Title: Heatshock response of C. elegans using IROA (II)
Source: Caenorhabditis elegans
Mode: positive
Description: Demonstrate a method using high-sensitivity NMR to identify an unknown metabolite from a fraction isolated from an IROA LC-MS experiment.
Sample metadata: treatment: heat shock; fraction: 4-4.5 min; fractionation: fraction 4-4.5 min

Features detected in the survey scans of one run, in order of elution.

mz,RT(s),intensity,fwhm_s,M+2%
84.0808,672,4.1e6,176,-
88.0758,672,3.9e6,22,-
493.3534,672,2.2e6,8,-
426.3427,673,6.7e5,4,-
294.2640,673,5.8e5,4,-
471.3403,673,2.7e6,10,-
466.2931,674,8.8e5,9,-
145.1224,675,5.0e5,3,-
449.3271,675,3.9e6,9,-
527.3857,675,9.9e5,9,-
880.6208,675,7.3e5,11,16
528.3895,676,8.5e5,8,-
337.2350,676,5.2e5,4,-
339.1932,676,4.9e5,3,-
524.3768,676,4.9e5,8,-
427.3142,676,4.8e6,10,-
505.3122,676,2.2e6,9,-
506.3155,676,1.4e6,8,12
526.3822,676,9.9e5,9,-
525.3805,676,7.2e5,9,-
504.3093,677,1.9e6,8,-
836.5943,677,1.4e6,11,-
285.1849,677,8.4e5,4,-
317.2111,677,4.7e5,4,-
340.2695,678,2.5e6,3,-
428.3173,678,6.2e5,9,-
468.2989,678,5.4e5,8,-
486.3598,678,5.3e5,9,-
405.3009,678,1.7e6,9,-
487.3628,678,5.5e5,9,-
792.5681,679,2.9e6,10,-
266.2326,679,3.3e6,4,-
748.5418,680,4.7e6,9,10
304.2998,680,2.5e6,6,-
793.5716,680,1.1e6,10,-
405.8026,680,7.4e5,9,-
837.5978,680,6.0e5,9,-
280.2635,681,8.9e5,6,-
320.2560,681,5.1e5,6,-
706.5218,683,6.8e5,9,-
515.3672,683,5.7e5,4,-
256.2998,684,1.7e6,7,-
662.4953,684,1.0e6,8,-
73.3867,684,5.5e5,7,-
296.2431,684,2.8e6,3,-
281.2475,685,5.4e5,45,-
493.8550,685,5.4e5,4,-
81.0448,685,2.2e6,24,-
661.4926,685,4.0e6,9,-
237.1484,685,9.5e5,3,-
471.3403,686,1.8e6,3,-
449.3271,687,2.3e6,4,-
109.1239,687,5.1e5,26,-
421.3400,688,7.1e5,4,-
315.1955,688,5.3e5,3,-
399.3580,688,2.1e6,4,-
309.2059,689,1.2e6,3,-
331.1880,689,5.5e5,3,-
427.3141,690,2.6e6,5,-
836.5939,690,8.8e5,4,12
405.3008,691,1.0e6,3,-
577.3924,691,7.5e5,12,-
322.2587,691,5.2e5,9,-
792.5679,692,1.6e6,4,12
319.2841,692,7.7e5,4,-
313.2349,692,5.9e5,5,-
308.2794,692,4.5e6,11,-
336.3105,692,2.3e6,4,-
423.3313,692,1.4e6,8,-
421.2230,692,1.0e6,3,-
468.3895,692,8.1e5,6,-
366.2850,692,5.1e5,5,-
416.2675,693,3.0e6,4,6
748.5417,693,2.7e6,4,-
291.2528,693,2.5e6,11,-
424.3632,693,1.7e6,11,-
284.2219,693,4.9e5,3,-
336.2824,694,4.8e6,11,-
358.2645,694,1.5e6,12,-
749.5451,694,1.0e6,4,-
520.3506,694,6.0e5,10,-
446.3169,695,1.9e6,8,-
359.3561,695,8.0e5,8,-
488.3352,695,3.1e6,8,-
340.2926,695,1.7e6,9,-
533.3659,695,1.6e6,10,-
493.3520,695,1.4e6,8,-
494.3553,695,1.3e6,8,-
525.3667,695,1.2e6,9,-
979.6773,695,8.0e5,4,-
360.3594,695,6.4e5,8,-
357.3493,695,5.8e5,7,-
274.1912,695,5.1e5,4,-
497.3654,695,4.7e6,8,-
502.2903,695,4.1e6,10,-
487.3318,695,4.1e6,8,-
485.3253,695,4.0e6,8,-
704.5154,695,3.8e6,4,9
486.3285,695,3.2e6,8,-
496.3620,695,2.6e6,5,-
